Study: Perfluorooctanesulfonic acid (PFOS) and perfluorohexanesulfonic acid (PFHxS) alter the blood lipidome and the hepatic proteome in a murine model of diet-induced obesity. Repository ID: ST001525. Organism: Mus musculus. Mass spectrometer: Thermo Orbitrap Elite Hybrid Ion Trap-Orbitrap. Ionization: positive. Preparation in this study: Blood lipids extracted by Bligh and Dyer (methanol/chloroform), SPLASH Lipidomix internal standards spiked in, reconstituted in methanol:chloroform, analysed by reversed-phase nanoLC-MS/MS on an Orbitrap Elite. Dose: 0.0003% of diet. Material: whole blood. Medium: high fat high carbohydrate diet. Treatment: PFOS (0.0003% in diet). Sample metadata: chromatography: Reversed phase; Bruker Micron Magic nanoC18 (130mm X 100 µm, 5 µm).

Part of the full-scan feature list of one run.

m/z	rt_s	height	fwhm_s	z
675.377	2153	8.6e2	14	-
376.761	2156	1.1e3	15	-
414.206	2160	2.8e3	11	-
351.120	2160	1.7e3	8	-
376.578	2160	9.8e2	10	-
358.248	2163	7.7e3	12	-
768.535	2163	7.6e3	10	1
751.509	2163	4.7e3	10	-
421.317	2163	4.1e3	13	-
382.208	2163	2.1e3	14	-
449.348	2163	1.6e3	10	-
431.261	2163	1.6e3	18	-
477.378	2163	1.1e3	10	-
464.207	2164	1.3e3	10	-
375.786	2164	1.1e3	10	-
375.773	2164	9.7e2	10	-
383.080	2167	7.1e3	12	-
419.240	2167	6.9e3	13	1
352.985	2167	1.6e3	13	-
544.339	2167	9.7e2	36	-
635.128	2170	1.1e4	287	-
350.988	2170	7.8e3	12	-
383.295	2170	2.1e3	107	-
437.102	2170	1.7e3	12	-
433.065	2170	1.5e3	193	-
389.230	2170	1.5e3	209	-
522.136	2170	1.5e3	29	-
527.158	2170	1.5e3	132	-
458.099	2170	1.4e3	305	-
542.323	2170	1.2e3	165	-
537.147	2174	2.8e3	16	-
463.267	2174	1.8e3	33	-
366.288	2174	1.5e3	36	-
479.332	2174	1.5e3	173	-
371.277	2174	1.2e3	41	-
443.298	2174	1.2e3	92	-
381.189	2174	1.0e3	18	-
679.458	2174	9.6e2	13	-
569.313	2174	9.1e2	24	-
415.357	2174	8.8e2	45	-
